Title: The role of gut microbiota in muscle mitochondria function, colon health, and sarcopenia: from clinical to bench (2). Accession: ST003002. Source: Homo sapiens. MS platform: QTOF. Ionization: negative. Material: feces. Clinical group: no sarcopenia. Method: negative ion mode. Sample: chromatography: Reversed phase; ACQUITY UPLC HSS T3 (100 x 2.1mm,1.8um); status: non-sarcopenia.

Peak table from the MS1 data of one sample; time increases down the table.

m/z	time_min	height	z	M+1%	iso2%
355.168	5.40	9.3e2	-	-	-
113.989	5.40	4.0e2	-	-	-
404.168	5.40	3.7e2	-	-	-
377.149	5.40	3.7e2	-	-	-
224.060	5.40	2.6e2	-	-	-
222.836	5.41	3.4e2	-	-	-
343.212	5.42	7.6e2	-	-	-
475.233	5.42	3.5e2	-	-	-
119.947	5.43	3.7e2	-	-	-
415.214	5.43	3.7e2	-	-	-
173.013	5.43	3.4e2	-	-	-
223.840	5.44	7.7e2	-	-	-
203.832	5.44	5.9e2	-	-	-
127.871	5.46	3.5e2	-	-	-
194.955	5.46	3.2e2	-	-	-
251.128	5.48	8.6e2	-	-	-
351.217	5.48	1.1e3	-	-	-
225.112	5.48	6.7e2	-	-	-
243.160	5.48	4.5e2	-	-	-
222.832	5.48	4.4e2	-	-	-
981.015	5.49	2.7e2	-	-	-
566.104	5.50	5.3e2	-	-	-
487.267	5.50	4.9e2	-	-	-
463.222	5.50	4.9e2	-	-	-
413.199	5.50	3.4e2	-	-	-
568.101	5.51	4.7e2	-	-	-
811.533	5.51	3.7e2	-	-	-
501.251	5.51	3.7e2	-	-	-
387.201	5.52	9.0e2	-	-	-
272.129	5.52	5.0e2	-	-	-
413.163	5.52	2.8e2	-	-	-
259.155	5.53	3.8e2	-	-	-
78.959	5.53	3.5e2	-	-	-
781.434	5.53	6.5e2	-	-	-
258.819	5.55	4.1e2	-	-	-
158.847	5.55	3.8e2	-	-	-
261.171	5.55	3.5e2	-	-	-
179.841	5.56	4.3e2	-	-	-
253.827	5.56	3.6e2	-	-	-
195.933	5.57	7.3e2	-	-	-
220.846	5.57	5.5e2	-	-	-
194.956	5.57	4.1e2	-	-	-
222.843	5.57	3.2e2	-	-	-
216.881	5.57	3.1e2	-	-	-
245.895	5.58	4.1e2	-	-	-
119.947	5.58	4.0e2	-	-	-
536.212	5.59	5.9e2	-	-	-
217.850	5.60	5.1e2	-	-	-
268.953	5.60	3.4e2	-	-	-
385.168	5.61	7.9e2	-	-	-
170.885	5.61	5.2e2	-	-	-
127.113	5.62	8.9e2	-	-	-
353.232	5.62	6.4e2	-	-	-
210.949	5.62	5.2e2	-	-	-
211.947	5.62	5.6e2	-	-	-
172.994	5.63	5.4e2	-	-	-
467.300	5.63	4.8e2	-	-	-
507.177	5.64	1.1e3	-	-	-
369.173	5.64	8.0e2	-	-	-
418.129	5.64	7.3e2	-	-	-
201.148	5.64	3.1e2	-	-	-
455.206	5.65	7.4e2	-	-	-
553.173	5.65	5.6e2	-	-	-
218.005	5.65	2.8e2	-	-	-
616.047	5.66	1.0e3	1	31	92
403.249	5.66	6.2e2	-	-	-
569.198	5.66	3.6e2	-	-	-
327.217	5.67	7.3e2	-	-	-
271.060	5.67	4.8e2	-	-	-
198.907	5.67	5.4e2	-	-	-
403.268	5.67	4.4e2	-	-	-
520.910	5.67	3.0e2	-	-	-
182.930	5.68	3.0e2	-	-	-
319.190	5.69	7.0e2	-	-	-
363.180	5.69	7.0e2	-	-	-
442.189	5.69	4.7e2	-	-	-
981.016	5.69	3.2e2	-	-	-
201.802	5.70	1.0e3	-	-	-
243.899	5.70	8.5e2	-	-	-
485.220	5.70	6.6e2	-	-	-
177.845	5.70	4.5e2	-	-	-
256.822	5.70	4.3e2	-	-	-
166.866	5.70	4.0e2	-	-	-
158.847	5.70	3.7e2	-	-	-
110.984	5.70	3.2e2	-	-	-
245.895	5.70	3.2e2	-	-	-
243.160	5.71	3.9e2	-	-	-
440.275	5.71	3.7e2	-	-	-
413.256	5.72	5.0e2	-	-	-
257.175	5.72	3.1e2	-	-	-
153.868	5.72	2.9e2	-	-	-
216.881	5.72	2.7e2	-	-	-
471.202	5.74	1.2e3	1	29	-
364.940	5.74	5.5e2	-	-	-
521.271	5.74	4.8e2	-	-	-
428.174	5.74	4.7e2	-	-	-
218.079	5.74	4.5e2	-	-	-
409.189	5.74	4.1e2	-	-	-
544.197	5.74	3.6e2	-	-	-
103.977	5.74	3.5e2	-	-	-
612.384	5.75	1.1e3	1	35	-
489.282	5.75	1.1e3	-	-	-
503.266	5.75	9.1e2	-	-	-
366.937	5.75	4.5e2	-	-	-
595.420	5.75	4.2e2	-	-	-
183.139	5.75	3.8e2	-	-	-
837.546	5.76	1.1e3	1	53	-
550.185	5.76	6.2e2	-	-	-
445.140	5.76	5.3e2	-	-	-
571.217	5.76	5.0e2	-	-	-
508.229	5.76	3.0e2	-	-	-
555.240	5.76	2.6e2	-	-	-
572.115	5.77	1.0e3	-	-	-
433.245	5.77	5.7e2	-	-	-
565.268	5.77	3.4e2	-	-	-
283.118	5.78	8.1e2	-	-	-
468.258	5.78	7.6e2	-	-	-
813.549	5.78	5.1e2	-	-	-
173.012	5.78	3.4e2	-	-	-
129.092	5.79	1.1e3	-	-	-
288.126	5.79	7.5e2	-	-	-
553.335	5.80	5.1e2	-	-	-
403.018	5.80	4.2e2	-	-	-
243.160	5.80	4.1e2	-	-	-
405.014	5.80	3.6e2	-	-	-
589.306	5.81	2.8e2	-	-	-
522.306	5.82	6.4e2	-	-	-
413.199	5.82	3.8e2	-	-	-
566.104	5.82	6.7e2	-	-	-
993.478	5.82	5.6e2	-	-	-
811.534	5.82	4.6e2	-	-	-
487.267	5.82	3.4e2	-	-	-
229.144	5.82	3.1e2	-	-	-
536.321	5.84	1.3e3	1	36	-
333.089	5.85	1.1e3	-	-	-
485.219	5.85	8.6e2	-	-	-
301.071	5.86	9.4e2	-	-	-
411.105	5.86	4.3e2	-	-	-
409.189	5.86	3.3e2	-	-	-
224.826	5.87	3.7e2	-	-	-
443.251	5.87	1.0e3	-	-	-
484.272	5.87	4.9e2	-	-	-
365.208	5.87	4.7e2	-	-	-
179.841	5.87	3.7e2	-	-	-
392.228	5.88	6.1e2	-	-	-
363.941	5.88	4.2e2	-	-	-
103.977	5.88	3.0e2	-	-	-
491.183	5.89	1.1e3	1	31	-
515.227	5.89	9.2e2	-	-	-
258.819	5.89	4.8e2	-	-	-
470.274	5.89	4.0e2	-	-	-
401.087	5.90	4.6e2	-	-	-
520.326	5.90	4.4e2	-	-	-
256.822	5.91	4.5e2	-	-	-
508.326	5.92	1.3e3	1	46	-
468.259	5.92	4.0e2	-	-	-
173.013	5.92	3.3e2	-	-	-
218.876	5.92	3.3e2	-	-	-
194.928	5.93	8.7e2	-	-	-
605.296	5.93	8.1e2	1	51	-
188.137	5.93	8.0e2	-	-	-
257.175	5.93	5.3e2	-	-	-
217.850	5.93	4.2e2	-	-	-
983.989	5.93	3.7e2	-	-	-
197.930	5.95	2.8e2	-	-	-
429.195	5.96	3.8e2	-	-	-
276.128	5.96	3.7e2	-	-	-
311.998	5.97	4.0e2	-	-	-
487.235	5.97	1.1e3	-	-	-
194.955	5.97	4.9e2	-	-	-
166.866	5.97	3.4e2	-	-	-
426.065	5.98	6.6e2	-	-	-
323.184	5.98	6.3e2	-	-	-
428.065	5.98	4.5e2	-	-	-
269.136	5.98	3.5e2	-	-	-
283.191	5.99	3.1e2	-	-	-
413.199	6.00	6.7e2	-	-	-
119.947	6.00	4.1e2	-	-	-
350.163	6.00	3.1e2	-	-	-
125.874	6.02	3.9e2	-	-	-
981.015	6.02	3.0e2	-	-	-
275.186	6.02	2.6e2	-	-	-
222.831	6.03	4.3e2	-	-	-
255.160	6.03	2.7e2	-	-	-
177.845	6.04	3.8e2	-	-	-
354.009	6.05	1.1e3	-	-	-
356.006	6.05	7.7e2	-	-	-
167.144	6.05	5.3e2	-	-	-
330.086	6.06	7.3e2	-	-	-
391.982	6.06	7.1e2	-	-	-
389.985	6.06	6.7e2	-	-	-
467.300	6.06	3.9e2	-	-	-
268.953	6.06	3.5e2	-	-	-
457.222	6.07	8.9e2	-	-	-
448.306	6.07	5.7e2	-	-	-
544.214	6.08	1.2e3	1	28	-
520.217	6.08	8.7e2	-	-	-
517.196	6.08	8.2e2	-	-	-
624.074	6.08	7.5e2	-	-	-
579.185	6.08	6.8e2	-	-	-
110.984	6.08	3.2e2	-	-	-
541.240	6.09	7.9e2	-	-	-
931.484	6.09	6.4e2	1	40	-
584.102	6.09	5.4e2	-	-	-
559.162	6.09	3.4e2	-	-	-
136.891	6.09	3.0e2	-	-	-
241.793	6.09	2.6e2	-	-	-
619.383	6.10	9.3e2	1	39	-
655.359	6.10	3.1e2	-	-	-
257.175	6.11	3.2e2	-	-	-
495.331	6.12	4.3e2	-	-	-
78.959	6.12	3.3e2	-	-	-
166.865	6.12	2.8e2	-	-	-
580.239	6.12	5.1e2	-	-	-
224.827	6.13	3.5e2	-	-	-
520.908	6.13	3.0e2	-	-	-
371.189	6.14	1.2e3	-	-	-
173.013	6.14	3.1e2	-	-	-
634.888	6.15	3.0e2	-	-	-
125.874	6.15	2.5e2	-	-	-
119.947	6.16	3.4e2	-	-	-
94.981	6.16	2.8e2	-	-	-
298.144	6.17	3.9e2	-	-	-
153.869	6.17	2.9e2	-	-	-
492.256	6.17	9.5e2	-	-	-
532.144	6.17	9.2e2	-	-	-
489.282	6.17	6.7e2	-	-	-
527.229	6.17	5.8e2	-	-	-
572.115	6.17	5.8e2	-	-	-
503.266	6.17	4.6e2	-	-	-
499.916	6.17	2.3e2	-	-	-
465.237	6.18	7.7e2	-	-	-
534.141	6.18	5.9e2	-	-	-
879.527	6.18	4.5e2	-	-	-
474.243	6.20	4.9e2	-	-	-
494.226	6.20	2.8e2	-	-	-
129.092	6.21	3.9e2	-	-	-
589.301	6.21	3.8e2	-	-	-
676.067	6.21	1.1e3	-	-	-
678.066	6.21	1.1e3	-	-	-
124.007	6.21	6.7e2	-	-	-
613.194	6.21	6.4e2	-	-	-
987.474	6.21	5.5e2	1	61	-
405.130	6.21	5.4e2	-	-	-
573.186	6.21	3.6e2	-	-	-
629.220	6.22	7.2e2	-	-	-
600.204	6.22	5.6e2	-	-	-
680.063	6.22	4.0e2	-	-	-
393.267	6.23	4.0e2	-	-	-
222.833	6.23	3.9e2	-	-	-
204.031	6.24	4.1e2	-	-	-
249.015	6.25	6.3e2	-	-	-
158.847	6.25	3.1e2	-	-	-
981.013	6.25	2.7e2	-	-	-
211.946	6.26	7.0e2	-	-	-
159.045	6.26	3.2e2	-	-	-
274.145	6.26	6.8e2	-	-	-
173.013	6.26	3.6e2	-	-	-
166.865	6.26	2.9e2	-	-	-
177.845	6.26	2.6e2	-	-	-
256.822	6.27	4.6e2	-	-	-
179.841	6.27	3.2e2	-	-	-
125.874	6.27	3.2e2	-	-	-
515.266	6.27	3.1e2	-	-	-
520.909	6.27	3.1e2	-	-	-
197.930	6.27	2.9e2	-	-	-
194.956	6.28	3.9e2	-	-	-
253.827	6.28	3.6e2	-	-	-
343.045	6.29	3.8e2	-	-	-
183.103	6.30	5.6e2	-	-	-
139.113	6.31	3.8e2	-	-	-
407.271	6.31	1.1e3	-	-	-
530.127	6.31	6.8e2	-	-	-
532.125	6.31	6.1e2	-	-	-
877.510	6.31	5.8e2	-	-	-
241.144	6.31	4.5e2	-	-	-
427.179	6.32	8.6e2	-	-	-
455.206	6.32	3.5e2	-	-	-
488.269	6.33	3.3e2	-	-	-
518.202	6.34	4.8e2	-	-	-
103.977	6.34	3.7e2	-	-	-
566.226	6.34	3.6e2	-	-	-
542.184	6.34	3.1e2	-	-	-
490.241	6.35	1.3e3	1	38	-
463.222	6.35	1.0e3	1	37	-
525.212	6.35	8.2e2	-	-	-
570.100	6.35	5.5e2	-	-	-
193.816	6.35	4.4e2	-	-	-
833.516	6.36	1.2e3	1	56	-
487.266	6.36	8.5e2	-	-	-
501.251	6.36	7.7e2	-	-	-
479.108	6.36	4.1e2	-	-	-
329.232	6.36	3.8e2	-	-	-
570.341	6.36	9.7e2	-	-	-
415.214	6.36	8.4e2	-	-	-
366.173	6.36	4.4e2	-	-	-
563.252	6.36	3.4e2	-	-	-
800.440	6.37	7.2e2	-	-	-
397.168	6.37	5.8e2	-	-	-
773.422	6.37	3.6e2	-	-	-
177.845	6.37	2.4e2	-	-	-
155.145	6.38	3.2e2	-	-	-
529.866	6.38	2.9e2	-	-	-
255.160	6.39	3.0e2	-	-	-
303.196	6.40	1.1e3	-	-	-
285.206	6.40	6.9e2	-	-	-
301.180	6.40	4.2e2	-	-	-
439.225	6.42	1.2e3	-	-	-
875.495	6.42	9.5e2	1	52	-
572.184	6.42	8.8e2	-	-	-
566.088	6.42	7.0e2	-	-	-
591.189	6.42	6.5e2	-	-	-
466.243	6.42	5.6e2	-	-	-
545.166	6.42	3.0e2	-	-	-
965.469	6.43	1.2e3	1	52	24
943.487	6.43	1.0e3	1	47	-
569.209	6.43	8.3e2	-	-	-
564.088	6.43	5.9e2	-	-	-
138.022	6.44	3.8e2	-	-	-
529.198	6.44	3.8e2	-	-	-
520.908	6.44	3.4e2	-	-	-
158.847	6.44	3.1e2	-	-	-
499.917	6.44	2.5e2	-	-	-
554.347	6.46	3.5e2	-	-	-
276.127	6.46	7.4e2	-	-	-
587.285	6.46	6.2e2	-	-	-
809.430	6.46	4.6e2	-	-	-
317.150	6.46	2.9e2	-	-	-
534.196	6.48	4.4e2	-	-	-
336.167	6.48	4.4e2	-	-	-
416.197	6.49	5.6e2	-	-	-
253.827	6.49	3.5e2	-	-	-
141.128	6.50	8.9e2	-	-	-
222.831	6.50	4.3e2	-	-	-
329.232	6.51	7.5e2	-	-	-
493.294	6.51	2.3e2	-	-	-
589.301	6.52	3.2e2	-	-	-
300.127	6.52	3.1e2	-	-	-
173.013	6.53	4.0e2	-	-	-
470.229	6.53	3.3e2	-	-	-
153.869	6.53	2.9e2	-	-	-
552.307	6.53	2.9e2	-	-	-
110.984	6.54	4.0e2	-	-	-
257.175	6.55	3.2e2	-	-	-
258.819	6.56	3.7e2	-	-	-
201.025	6.56	6.4e2	-	-	-
411.183	6.56	6.2e2	-	-	-
166.865	6.56	3.4e2	-	-	-
227.128	6.56	2.9e2	-	-	-
59.015	6.57	9.2e2	-	-	-
197.930	6.57	3.8e2	-	-	-
224.826	6.57	3.4e2	-	-	-
441.240	6.58	2.4e2	-	-	-
327.217	6.59	5.4e2	-	-	-
401.300	6.59	3.3e2	-	-	-
393.276	6.60	4.8e2	-	-	-
470.275	6.61	1.1e3	-	-	-
218.006	6.61	3.2e2	-	-	-
319.190	6.62	4.2e2	-	-	-
363.941	6.62	4.2e2	-	-	-
101.002	6.62	2.7e2	-	-	-
499.916	6.64	3.4e2	-	-	-
364.939	6.64	2.8e2	-	-	-
241.144	6.65	3.3e2	-	-	-
532.180	6.66	4.9e2	-	-	-
634.888	6.66	2.6e2	-	-	-
268.953	6.67	3.9e2	-	-	-
473.302	6.68	1.3e3	-	-	-
475.300	6.68	5.2e2	-	-	-
500.321	6.68	4.9e2	-	-	-
224.028	6.69	7.2e2	-	-	-
217.850	6.69	4.5e2	-	-	-
326.013	6.69	3.4e2	-	-	-
364.937	6.69	2.6e2	-	-	-
191.857	6.69	2.4e2	-	-	-
103.977	6.70	3.0e2	-	-	-
493.222	6.70	2.5e2	-	-	-
141.017	6.71	9.1e2	-	-	-
473.242	6.71	4.7e2	-	-	-
243.160	6.71	6.5e2	-	-	-
101.002	6.71	3.0e2	-	-	-
981.017	6.71	2.8e2	-	-	-
153.869	6.71	2.8e2	-	-	-
256.821	6.72	4.3e2	-	-	-
376.187	6.73	3.0e2	-	-	-
222.952	6.74	1.3e3	-	-	-
194.956	6.74	4.0e2	-	-	-
206.974	6.74	3.0e2	-	-	-
145.864	6.75	4.3e2	-	-	-
531.298	6.75	3.3e2	-	-	-
257.175	6.75	2.9e2	-	-	-
529.866	6.75	2.4e2	-	-	-
211.000	6.76	3.2e2	-	-	-
492.331	6.79	3.3e2	-	-	-
119.947	6.80	4.4e2	-	-	-
143.991	6.80	3.1e2	-	-	-
245.895	6.80	1.3e3	-	-	-
285.207	6.80	3.2e2	-	-	-
634.889	6.80	2.5e2	-	-	-
197.905	6.81	1.1e3	-	-	-
